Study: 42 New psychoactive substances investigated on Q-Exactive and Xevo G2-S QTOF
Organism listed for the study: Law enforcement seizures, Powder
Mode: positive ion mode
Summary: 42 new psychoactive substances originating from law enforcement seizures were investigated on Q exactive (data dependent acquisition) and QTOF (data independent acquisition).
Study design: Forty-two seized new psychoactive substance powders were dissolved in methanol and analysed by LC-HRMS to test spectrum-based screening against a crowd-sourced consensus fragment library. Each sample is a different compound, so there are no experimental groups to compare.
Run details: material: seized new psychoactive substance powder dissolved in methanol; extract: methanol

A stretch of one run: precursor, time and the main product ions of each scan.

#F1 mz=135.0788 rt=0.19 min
135.079 <867>, 108.070 <31>, 95.061 <148>
94.053 <923>, 93.045 <1000>, 84.032 <118>
83.026 <31>, 68.051 <43>, 67.030 <35>
54.035 <32>

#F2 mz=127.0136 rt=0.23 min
125.092 <49>, 125.084 <22>, 109.102 <45>
85.066 <27>, 85.060 <42>, 85.054 <21>
84.056 <1000>, 81.071 <36>, 69.993 <239>
69.071 <28>

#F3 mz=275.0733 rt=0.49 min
275.074 <1000>, 245.067 <186>, 215.056 <120>
208.958 <17>, 160.078 <27>, 152.949 <15>
103.041 <89>, 90.978 <32>, 86.098 <63>
62.002 <14>

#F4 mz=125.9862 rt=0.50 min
124.087 <1000>, 120.982 <48>, 102.972 <177>
84.960 <998>, 84.057 <54>, 83.062 <35>
82.067 <35>, 81.071 <129>, 81.046 <35>
56.966 <53>

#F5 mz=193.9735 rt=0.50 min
171.038 <102>, 146.030 <212>, 130.017 <375>
129.022 <303>, 128.019 <1000>, 113.964 <124>
110.010 <120>, 105.004 <106>, 100.025 <250>
86.994 <102>

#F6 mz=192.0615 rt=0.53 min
169.042 <51>, 146.030 <203>, 130.017 <124>
129.022 <162>, 128.019 <1000>, 110.010 <126>
105.004 <68>, 100.026 <142>, 86.994 <70>
82.015 <57>

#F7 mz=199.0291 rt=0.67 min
176.013 <239>, 174.987 <85>, 158.003 <367>
146.961 <73>, 128.951 <134>, 125.003 <1000>
106.992 <583>, 97.008 <218>, 78.998 <104>
74.097 <224>

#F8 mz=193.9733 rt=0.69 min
146.030 <210>, 130.017 <390>, 129.022 <304>
128.019 <1000>, 118.035 <79>, 110.010 <107>
105.004 <130>, 100.025 <231>, 86.993 <130>
82.014 <83>

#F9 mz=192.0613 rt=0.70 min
146.030 <219>, 130.017 <114>, 129.020 <155>
128.019 <1000>, 118.035 <39>, 110.009 <133>
105.004 <66>, 100.025 <137>, 86.994 <75>
82.014 <58>

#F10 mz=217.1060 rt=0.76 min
217.105 <1000>, 215.129 <338>, 173.083 <431>
155.070 <439>, 129.056 <118>, 111.044 <373>
92.115 <68>, 83.050 <97>, 80.949 <103>
55.055 <67>

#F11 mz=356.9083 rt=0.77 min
289.914 <45>, 288.922 <327>, 265.093 <41>
223.982 <47>, 220.935 <350>, 92.118 <62>
90.977 <1000>, 50.016 <31>

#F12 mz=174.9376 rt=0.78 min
173.079 <1000>, 158.005 <102>, 157.052 <44>
149.025 <229>, 139.076 <138>, 128.120 <41>
125.003 <445>, 109.103 <82>, 106.993 <223>
92.116 <64>

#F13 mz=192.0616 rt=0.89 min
146.032 <223>, 130.018 <120>, 129.022 <151>
128.019 <1000>, 110.010 <132>, 105.005 <104>
100.025 <224>, 86.994 <94>, 82.014 <91>
59.050 <81>

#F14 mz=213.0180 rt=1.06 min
147.991 <66>, 146.963 <181>, 143.997 <271>
128.951 <264>, 125.987 <71>, 106.964 <84>
102.972 <169>, 88.953 <481>, 88.076 <241>
84.960 <1000>

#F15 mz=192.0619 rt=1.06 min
166.981 <63>, 146.030 <220>, 130.018 <122>
129.022 <156>, 128.019 <1000>, 110.010 <114>
105.004 <74>, 100.025 <158>, 86.994 <63>
59.050 <62>

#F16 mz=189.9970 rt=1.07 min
166.981 <318>, 164.983 <177>, 149.025 <60>
146.030 <211>, 128.019 <1000>, 124.960 <55>
122.963 <52>, 110.010 <120>, 100.025 <108>
86.994 <65>

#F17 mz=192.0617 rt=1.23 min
146.030 <210>, 130.019 <112>, 129.022 <145>
128.019 <1000>, 110.010 <109>, 105.004 <73>
100.025 <145>, 86.994 <58>, 82.014 <47>
59.050 <51>

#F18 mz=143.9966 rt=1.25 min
121.966 <1000>, 120.024 <51>, 103.957 <78>
102.972 <27>, 88.024 <134>, 84.960 <125>
79.019 <119>, 62.930 <138>, 59.061 <30>
56.966 <24>

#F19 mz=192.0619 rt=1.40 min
146.030 <207>, 130.019 <123>, 129.022 <153>
128.019 <1000>, 118.035 <55>, 110.010 <115>
105.005 <67>, 100.025 <127>, 86.994 <62>
59.050 <61>

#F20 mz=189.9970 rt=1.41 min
166.981 <273>, 164.983 <190>, 149.023 <51>
146.030 <229>, 128.019 <1000>, 124.960 <51>
122.963 <48>, 110.009 <136>, 105.004 <54>
100.025 <121>

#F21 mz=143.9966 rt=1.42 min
131.963 <15>, 121.966 <1000>, 120.024 <64>
103.957 <66>, 102.971 <32>, 88.024 <79>
84.960 <157>, 79.019 <73>, 62.930 <125>
59.061 <29>

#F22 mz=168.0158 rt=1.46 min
166.123 <163>, 148.114 <20>, 128.019 <39>
125.987 <10>, 102.971 <52>, 92.058 <137>
91.055 <1000>, 84.960 <359>, 74.061 <18>
58.066 <18>

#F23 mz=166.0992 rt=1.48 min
148.112 <21>, 102.971 <19>, 92.058 <72>
91.055 <1000>, 84.960 <178>, 74.061 <17>
58.066 <17>

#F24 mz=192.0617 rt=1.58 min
146.030 <214>, 130.018 <131>, 129.022 <156>
128.019 <1000>, 110.009 <117>, 105.004 <127>
100.025 <219>, 86.993 <113>, 82.014 <79>
59.050 <86>

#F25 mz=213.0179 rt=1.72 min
147.992 <186>, 143.999 <204>, 143.988 <34>
129.980 <62>, 125.988 <174>, 106.964 <120>
102.972 <146>, 88.953 <522>, 88.076 <284>
84.960 <1000>

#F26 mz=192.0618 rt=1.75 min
146.030 <218>, 130.019 <110>, 129.022 <165>
128.019 <1000>, 110.010 <113>, 105.004 <99>
100.025 <237>, 86.994 <116>, 82.014 <79>
59.050 <68>

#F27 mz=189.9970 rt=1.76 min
166.981 <252>, 164.983 <172>, 149.023 <60>
146.030 <214>, 128.019 <1000>, 124.960 <50>
110.009 <115>, 105.005 <46>, 100.025 <123>
86.994 <51>

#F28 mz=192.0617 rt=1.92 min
146.030 <226>, 130.018 <114>, 129.021 <152>
128.019 <1000>, 118.035 <54>, 110.009 <134>
105.004 <65>, 100.025 <157>, 86.994 <67>
82.015 <53>

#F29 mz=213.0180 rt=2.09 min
147.991 <184>, 143.997 <356>, 141.001 <51>
129.980 <54>, 125.988 <197>, 106.965 <135>
102.972 <190>, 88.953 <612>, 88.076 <262>
84.960 <1000>

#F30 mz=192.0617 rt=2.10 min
166.981 <55>, 146.030 <233>, 130.018 <129>
129.022 <164>, 128.019 <1000>, 110.010 <117>
105.005 <70>, 100.025 <142>, 86.994 <71>
59.050 <60>

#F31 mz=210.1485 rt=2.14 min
192.138 <101>, 174.128 <41>, 162.007 <37>
143.997 <258>, 125.986 <128>, 120.982 <43>
102.971 <177>, 88.953 <68>, 85.964 <35>
84.960 <1000>

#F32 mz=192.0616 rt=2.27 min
146.030 <262>, 130.017 <123>, 129.022 <181>
128.019 <1000>, 118.035 <49>, 110.009 <105>
105.004 <79>, 100.025 <160>, 86.994 <66>
59.050 <65>

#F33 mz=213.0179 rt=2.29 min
195.125 <52>, 147.992 <196>, 143.997 <363>
129.981 <66>, 125.988 <188>, 106.965 <155>
102.972 <190>, 88.953 <658>, 88.077 <199>
84.960 <1000>

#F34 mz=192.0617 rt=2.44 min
146.030 <231>, 130.018 <117>, 129.022 <157>
128.019 <1000>, 110.010 <122>, 105.004 <79>
100.025 <143>, 86.994 <54>, 82.014 <52>
59.050 <62>

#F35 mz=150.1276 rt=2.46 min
150.128 <397>, 146.030 <255>, 129.020 <98>
128.019 <1000>, 118.035 <198>, 110.010 <122>
105.004 <253>, 100.025 <401>, 89.060 <437>
86.993 <170>

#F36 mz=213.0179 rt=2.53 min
147.990 <229>, 143.997 <338>, 129.981 <58>
125.988 <161>, 106.965 <126>, 102.972 <160>
88.953 <740>, 88.076 <276>, 87.957 <41>
84.960 <1000>

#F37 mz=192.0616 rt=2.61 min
146.030 <232>, 130.017 <127>, 129.020 <140>
128.019 <1000>, 118.035 <54>, 110.009 <129>
105.004 <94>, 100.025 <150>, 86.994 <83>
59.050 <61>

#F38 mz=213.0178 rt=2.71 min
147.992 <169>, 143.997 <437>, 129.981 <64>
125.987 <66>, 124.975 <54>, 106.965 <165>
102.972 <167>, 88.953 <839>, 88.076 <278>
84.960 <1000>

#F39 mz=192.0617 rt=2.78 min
146.030 <244>, 130.018 <118>, 129.022 <151>
128.019 <1000>, 118.037 <72>, 110.010 <120>
105.005 <114>, 100.025 <214>, 86.994 <110>
82.015 <78>

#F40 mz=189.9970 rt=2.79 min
166.981 <229>, 164.985 <129>, 151.036 <47>
146.030 <192>, 128.019 <1000>, 124.961 <52>
110.010 <105>, 105.004 <57>, 100.025 <122>
86.994 <53>

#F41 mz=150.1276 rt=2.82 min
150.128 <396>, 146.030 <235>, 129.021 <95>
128.019 <1000>, 118.035 <147>, 110.009 <100>
105.004 <230>, 100.025 <409>, 89.060 <434>
86.993 <142>

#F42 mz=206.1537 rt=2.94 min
206.154 <126>, 167.013 <14>, 162.007 <40>
148.112 <18>, 143.997 <332>, 125.986 <171>
120.981 <44>, 102.971 <177>, 84.960 <1000>

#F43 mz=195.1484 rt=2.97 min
193.142 <1000>, 176.135 <64>, 175.131 <516>
133.084 <58>, 130.073 <44>, 118.073 <153>
117.070 <63>, 106.074 <43>, 92.058 <142>
91.055 <106>

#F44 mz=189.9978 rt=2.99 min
174.127 <1000>, 157.101 <55>, 134.096 <50>
132.081 <114>, 129.070 <83>, 119.073 <101>
117.070 <274>, 115.054 <51>, 105.070 <92>
91.055 <320>

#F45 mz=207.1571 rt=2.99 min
207.158 <13>, 167.013 <13>, 162.007 <35>
143.997 <306>, 125.986 <172>, 120.981 <38>
102.971 <167>, 84.960 <1000>, 56.966 <13>

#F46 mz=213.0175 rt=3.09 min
147.992 <171>, 143.997 <306>, 129.980 <58>
125.988 <197>, 106.965 <156>, 102.972 <150>
89.061 <49>, 88.953 <728>, 88.076 <292>
84.960 <1000>

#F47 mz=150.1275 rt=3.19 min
150.128 <446>, 146.030 <224>, 129.022 <119>
128.019 <1000>, 118.035 <157>, 105.004 <178>
100.025 <420>, 89.060 <398>, 86.993 <137>
82.015 <118>

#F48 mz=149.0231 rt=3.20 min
149.024 <227>, 146.030 <217>, 128.019 <762>
123.965 <1000>, 118.035 <160>, 105.004 <143>
100.025 <321>, 89.060 <237>, 86.993 <114>
64.928 <202>

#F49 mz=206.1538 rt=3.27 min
206.154 <127>, 167.013 <13>, 162.007 <45>
148.112 <15>, 143.997 <332>, 125.986 <167>
120.981 <52>, 102.971 <175>, 84.960 <1000>

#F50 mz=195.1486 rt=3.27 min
193.142 <1000>, 176.135 <61>, 175.131 <439>
133.084 <45>, 130.073 <45>, 118.073 <136>
117.070 <57>, 106.074 <38>, 92.058 <114>
91.055 <87>

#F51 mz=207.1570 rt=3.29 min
207.157 <27>, 167.013 <10>, 162.007 <32>
148.112 <13>, 143.997 <273>, 125.986 <183>
120.981 <35>, 102.971 <147>, 84.960 <1000>
56.966 <10>

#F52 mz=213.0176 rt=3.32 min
147.990 <250>, 143.997 <319>, 129.981 <59>
125.988 <139>, 106.965 <120>, 102.972 <182>
92.117 <88>, 88.953 <688>, 88.077 <181>
84.960 <1000>

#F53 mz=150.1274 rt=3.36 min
150.128 <460>, 146.030 <210>, 128.019 <1000>
118.035 <146>, 110.009 <101>, 105.004 <226>
100.025 <375>, 89.060 <437>, 86.993 <154>
82.015 <106>

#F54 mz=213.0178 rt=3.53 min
147.990 <246>, 143.997 <434>, 129.980 <80>
125.988 <175>, 106.965 <166>, 102.972 <158>
88.953 <872>, 88.076 <289>, 84.960 <1000>
81.071 <37>

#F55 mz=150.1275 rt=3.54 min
150.128 <525>, 146.030 <240>, 134.060 <116>
128.019 <1000>, 118.035 <190>, 105.004 <213>
100.025 <412>, 89.060 <497>, 86.994 <126>
82.015 <138>

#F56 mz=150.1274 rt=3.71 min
150.128 <475>, 146.030 <236>, 134.060 <128>
129.021 <107>, 128.019 <1000>, 118.035 <169>
105.004 <220>, 100.025 <345>, 89.060 <418>
86.993 <131>

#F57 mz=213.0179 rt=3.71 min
147.990 <249>, 143.999 <304>, 129.980 <71>
125.988 <149>, 124.975 <42>, 106.965 <150>
102.972 <133>, 88.953 <871>, 88.077 <270>
84.960 <1000>

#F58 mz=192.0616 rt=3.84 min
174.128 <317>, 146.030 <219>, 130.017 <116>
129.020 <177>, 128.019 <1000>, 117.070 <102>
110.009 <125>, 100.025 <137>, 91.055 <127>
86.993 <68>

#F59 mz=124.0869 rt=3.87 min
124.087 <1000>, 122.097 <517>, 106.067 <21>
88.024 <164>, 84.961 <129>, 83.061 <26>
81.071 <25>, 79.019 <119>, 70.014 <20>
56.966 <55>

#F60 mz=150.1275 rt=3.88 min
150.128 <510>, 146.030 <251>, 134.060 <111>
129.022 <127>, 128.019 <1000>, 118.035 <171>
105.004 <230>, 100.025 <342>, 89.060 <456>
86.993 <149>

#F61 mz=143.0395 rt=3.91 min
121.966 <1000>, 120.024 <49>, 103.957 <68>
100.113 <22>, 88.024 <103>, 84.960 <34>
79.019 <109>, 70.013 <21>, 62.930 <130>
59.061 <45>

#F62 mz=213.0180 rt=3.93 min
162.010 <71>, 147.990 <307>, 143.997 <323>
129.981 <152>, 125.988 <166>, 106.965 <157>
102.972 <173>, 88.953 <914>, 88.076 <259>
84.960 <1000>

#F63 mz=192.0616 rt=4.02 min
174.128 <127>, 151.036 <51>, 146.030 <212>
130.017 <124>, 129.020 <166>, 128.019 <1000>
110.009 <127>, 105.004 <69>, 100.025 <135>
86.993 <74>

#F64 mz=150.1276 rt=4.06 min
150.128 <490>, 146.032 <276>, 128.019 <1000>
118.037 <160>, 110.010 <105>, 105.004 <244>
100.025 <328>, 89.061 <441>, 86.994 <157>
82.015 <118>

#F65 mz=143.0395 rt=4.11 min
121.966 <1000>, 120.024 <46>, 103.957 <71>
88.024 <168>, 84.961 <31>, 79.019 <215>
70.014 <35>, 62.930 <142>, 59.061 <44>
56.966 <24>

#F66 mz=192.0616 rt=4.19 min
174.128 <110>, 146.030 <227>, 130.017 <123>
129.020 <178>, 128.019 <1000>, 110.009 <129>
105.004 <77>, 100.025 <175>, 86.993 <67>
59.050 <66>

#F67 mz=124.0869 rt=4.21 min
124.087 <1000>, 122.097 <689>, 96.045 <26>
88.025 <88>, 87.005 <19>, 84.961 <98>
83.061 <21>, 81.071 <20>, 79.019 <92>
56.966 <38>

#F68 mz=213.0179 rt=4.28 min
162.009 <56>, 147.991 <234>, 143.997 <374>
129.981 <81>, 125.988 <164>, 106.965 <215>
102.971 <106>, 88.953 <1000>, 88.077 <233>
84.960 <980>

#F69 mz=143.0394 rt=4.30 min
121.966 <1000>, 120.024 <39>, 103.957 <75>
100.113 <28>, 88.024 <122>, 84.960 <32>
79.018 <155>, 70.013 <30>, 62.930 <137>
59.061 <45>

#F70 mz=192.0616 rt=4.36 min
174.127 <78>, 151.035 <51>, 146.030 <226>
130.017 <121>, 129.020 <165>, 128.019 <1000>
110.009 <111>, 105.004 <68>, 100.025 <153>
86.993 <75>

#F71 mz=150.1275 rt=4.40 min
150.128 <557>, 146.030 <263>, 134.060 <101>
128.019 <1000>, 118.036 <169>, 105.004 <238>
100.025 <386>, 89.060 <486>, 86.994 <144>
82.015 <97>

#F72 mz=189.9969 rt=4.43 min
174.127 <1000>, 134.096 <60>, 132.081 <130>
129.070 <79>, 128.019 <114>, 120.081 <48>
119.073 <104>, 117.070 <297>, 105.070 <106>
91.055 <311>

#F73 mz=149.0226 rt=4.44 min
149.023 <100>, 146.030 <150>, 128.019 <572>
123.965 <1000>, 118.035 <110>, 105.004 <122>
100.025 <234>, 89.060 <166>, 86.994 <82>
64.928 <231>

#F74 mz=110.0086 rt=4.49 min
108.082 <1000>, 84.046 <309>, 70.066 <270>
67.055 <464>

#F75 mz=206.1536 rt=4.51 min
206.154 <65>, 167.013 <15>, 162.007 <45>
143.997 <310>, 125.986 <176>, 120.981 <42>
102.971 <177>, 84.960 <1000>, 72.081 <17>

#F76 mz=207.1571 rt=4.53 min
207.157 <12>, 167.013 <13>, 162.007 <34>
143.997 <295>, 125.986 <166>, 120.981 <37>
102.971 <162>, 84.960 <1000>, 72.081 <18>

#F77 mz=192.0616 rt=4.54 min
174.128 <405>, 146.030 <213>, 130.017 <108>
129.020 <154>, 128.019 <1000>, 117.070 <123>
110.009 <159>, 100.025 <122>, 91.055 <130>
86.993 <86>

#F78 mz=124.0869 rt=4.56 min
124.087 <1000>, 122.097 <593>, 106.066 <23>
88.024 <130>, 84.961 <79>, 83.062 <28>
81.071 <24>, 80.051 <16>, 79.019 <108>
56.966 <28>

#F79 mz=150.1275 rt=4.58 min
150.130 <586>, 146.030 <281>, 128.019 <1000>
118.035 <153>, 110.010 <100>, 105.004 <213>
100.025 <364>, 89.060 <382>, 86.993 <145>
82.015 <106>

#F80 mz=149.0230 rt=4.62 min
149.024 <92>, 146.030 <90>, 128.019 <463>
123.964 <1000>, 118.035 <71>, 105.004 <102>
100.025 <201>, 89.060 <180>, 86.994 <79>
64.928 <218>

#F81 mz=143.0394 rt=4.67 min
121.966 <1000>, 120.024 <34>, 103.956 <73>
100.113 <21>, 88.024 <124>, 84.960 <19>
79.019 <156>, 70.013 <23>, 62.930 <138>
59.061 <41>

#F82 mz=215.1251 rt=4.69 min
215.125 <1000>, 181.123 <78>, 173.083 <304>
155.072 <269>, 151.987 <69>, 143.998 <54>
111.045 <172>, 92.951 <157>, 88.954 <59>
84.961 <271>

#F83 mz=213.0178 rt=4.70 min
147.992 <229>, 143.997 <267>, 129.981 <57>
125.988 <183>, 124.975 <60>, 106.965 <218>
102.972 <174>, 88.953 <975>, 88.077 <225>
84.960 <1000>

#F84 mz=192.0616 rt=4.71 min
174.128 <139>, 146.030 <249>, 130.017 <120>
129.020 <152>, 128.019 <1000>, 110.009 <115>
105.004 <77>, 100.025 <144>, 86.993 <73>
59.050 <56>

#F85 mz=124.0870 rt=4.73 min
124.087 <1000>, 122.097 <612>, 106.066 <21>
102.972 <20>, 96.045 <21>, 88.025 <95>
84.961 <86>, 83.062 <24>, 79.019 <98>
56.966 <19>

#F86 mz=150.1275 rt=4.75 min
150.128 <553>, 146.030 <260>, 129.022 <108>
128.019 <1000>, 118.035 <162>, 105.004 <225>
100.025 <347>, 89.060 <488>, 86.993 <132>
82.015 <94>

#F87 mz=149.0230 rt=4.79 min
149.023 <72>, 146.030 <116>, 128.019 <486>
123.964 <1000>, 118.035 <76>, 105.004 <83>
100.025 <198>, 89.060 <123>, 86.993 <70>
64.928 <209>

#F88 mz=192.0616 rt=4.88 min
174.128 <93>, 151.036 <66>, 146.030 <245>
130.017 <113>, 129.020 <154>, 128.019 <1000>
110.009 <112>, 105.004 <65>, 100.025 <154>
86.993 <73>

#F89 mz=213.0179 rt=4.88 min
147.990 <272>, 143.999 <302>, 129.981 <157>
125.988 <211>, 106.965 <147>, 102.972 <147>
95.087 <44>, 88.953 <1000>, 88.077 <221>
84.960 <863>

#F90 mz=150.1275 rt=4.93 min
150.128 <701>, 146.030 <294>, 134.060 <124>
128.019 <1000>, 118.035 <131>, 105.004 <224>
100.025 <410>, 89.060 <365>, 86.994 <163>
82.015 <117>

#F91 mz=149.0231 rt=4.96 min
149.023 <101>, 146.032 <113>, 128.019 <432>
123.964 <1000>, 118.037 <79>, 105.005 <102>
100.026 <175>, 89.060 <159>, 86.994 <64>
64.928 <238>

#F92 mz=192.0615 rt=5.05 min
174.128 <78>, 151.035 <67>, 146.030 <227>
130.017 <114>, 129.020 <145>, 128.019 <1000>
110.009 <116>, 105.004 <70>, 100.025 <150>
86.993 <67>

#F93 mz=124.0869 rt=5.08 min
124.087 <1000>, 122.097 <534>, 106.066 <24>
100.025 <18>, 88.024 <122>, 84.961 <32>
83.062 <24>, 81.071 <18>, 79.019 <87>
56.966 <31>

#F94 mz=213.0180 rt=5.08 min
195.141 <47>, 147.990 <294>, 143.997 <413>
129.981 <150>, 125.988 <174>, 106.964 <274>
102.972 <149>, 88.953 <1000>, 88.076 <268>
84.960 <871>

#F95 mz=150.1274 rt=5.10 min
150.128 <673>, 146.030 <208>, 134.060 <106>
128.019 <1000>, 118.035 <166>, 110.010 <131>
105.004 <238>, 100.025 <383>, 89.060 <452>
86.994 <170>

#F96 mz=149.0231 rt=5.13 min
149.025 <75>, 146.032 <105>, 128.019 <361>
123.964 <1000>, 118.035 <59>, 105.955 <63>
105.004 <96>, 100.025 <139>, 89.061 <118>
64.928 <183>

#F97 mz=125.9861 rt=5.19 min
124.087 <1000>, 124.078 <153>, 124.040 <58>
86.061 <39>, 84.961 <188>, 83.062 <35>
82.067 <36>, 81.071 <41>, 68.885 <32>
58.066 <45>

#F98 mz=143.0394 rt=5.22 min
121.966 <1000>, 120.024 <23>, 103.957 <73>
100.113 <19>, 88.024 <96>, 79.018 <116>
70.013 <24>, 62.930 <124>, 59.061 <40>
56.966 <19>

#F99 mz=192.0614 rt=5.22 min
174.128 <65>, 151.036 <59>, 146.030 <230>
130.017 <124>, 129.020 <170>, 128.019 <1000>
110.009 <123>, 105.004 <68>, 100.025 <153>
86.993 <72>

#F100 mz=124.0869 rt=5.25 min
124.087 <1000>, 122.097 <575>, 106.066 <24>
92.914 <18>, 88.024 <150>, 84.961 <53>
83.062 <24>, 81.071 <16>, 79.018 <166>
56.966 <30>

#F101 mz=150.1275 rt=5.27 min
150.128 <791>, 146.030 <238>, 134.060 <127>
128.019 <1000>, 118.035 <150>, 105.004 <266>
100.025 <402>, 89.060 <534>, 86.993 <146>
82.015 <133>

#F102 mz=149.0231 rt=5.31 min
146.980 <70>, 146.030 <77>, 128.019 <353>
123.964 <1000>, 118.035 <78>, 105.005 <76>
100.025 <164>, 89.060 <138>, 86.993 <64>
64.928 <220>

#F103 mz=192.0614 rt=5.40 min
174.128 <54>, 151.036 <59>, 146.030 <227>
130.017 <113>, 129.020 <149>, 128.019 <1000>
110.009 <128>, 105.004 <65>, 100.025 <157>
86.993 <69>

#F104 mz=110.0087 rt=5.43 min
108.082 <1000>, 70.066 <523>, 69.046 <475>
54.933 <193>

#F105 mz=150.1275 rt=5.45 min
150.128 <719>, 146.030 <266>, 134.060 <126>
129.022 <129>, 128.019 <1000>, 118.035 <156>
105.004 <235>, 100.025 <432>, 89.060 <468>
86.993 <130>

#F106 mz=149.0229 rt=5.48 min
149.024 <69>, 146.980 <83>, 146.030 <101>
128.019 <404>, 123.964 <1000>, 118.035 <62>
105.004 <86>, 100.025 <122>, 89.060 <147>
64.928 <254>

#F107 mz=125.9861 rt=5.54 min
124.087 <1000>, 124.078 <155>, 124.040 <39>
102.971 <43>, 84.961 <212>, 83.062 <59>
82.067 <37>, 81.071 <49>, 81.046 <36>
58.066 <43>

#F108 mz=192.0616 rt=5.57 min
151.036 <64>, 146.030 <216>, 130.017 <109>
129.022 <153>, 128.019 <1000>, 110.009 <119>
105.004 <66>, 100.025 <146>, 86.994 <67>
82.014 <53>

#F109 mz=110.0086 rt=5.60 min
108.082 <1000>, 70.066 <387>, 69.046 <394>

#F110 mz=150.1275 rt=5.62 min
150.128 <821>, 146.030 <270>, 128.019 <1000>
118.037 <158>, 110.010 <125>, 105.004 <259>
100.025 <451>, 89.060 <442>, 86.994 <167>
82.014 <113>

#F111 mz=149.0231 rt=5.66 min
149.023 <73>, 146.030 <95>, 128.019 <378>
123.965 <1000>, 118.035 <61>, 105.955 <72>
105.004 <67>, 100.026 <130>, 89.060 <130>
64.928 <198>

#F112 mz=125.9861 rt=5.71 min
124.087 <1000>, 124.078 <178>, 102.971 <47>
84.960 <246>, 81.071 <68>, 58.066 <36>
56.027 <27>

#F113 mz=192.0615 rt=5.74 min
151.036 <71>, 146.030 <233>, 130.017 <118>
129.022 <155>, 128.019 <1000>, 110.010 <115>
105.004 <85>, 100.025 <150>, 86.994 <65>
82.014 <56>

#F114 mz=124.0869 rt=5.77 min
124.087 <1000>, 122.097 <753>, 106.066 <23>
88.024 <145>, 84.961 <67>, 83.062 <29>
79.019 <106>, 70.014 <18>, 56.966 <25>

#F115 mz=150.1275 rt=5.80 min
150.128 <803>, 146.030 <292>, 128.019 <1000>
118.037 <176>, 110.009 <115>, 105.004 <212>
100.025 <498>, 89.060 <469>, 86.994 <170>
82.014 <113>

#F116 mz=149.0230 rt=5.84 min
149.024 <58>, 146.982 <62>, 146.030 <77>
128.019 <396>, 123.965 <1000>, 105.955 <57>
105.004 <81>, 100.026 <139>, 89.060 <119>
64.928 <228>

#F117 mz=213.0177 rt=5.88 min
147.990 <267>, 143.997 <333>, 129.980 <75>
125.988 <160>, 106.965 <178>, 102.972 <135>
99.045 <42>, 88.953 <1000>, 88.077 <224>
84.960 <861>

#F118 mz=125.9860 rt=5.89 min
124.087 <1000>, 124.078 <153>, 122.975 <27>
102.972 <42>, 84.961 <163>, 81.071 <45>
58.066 <48>
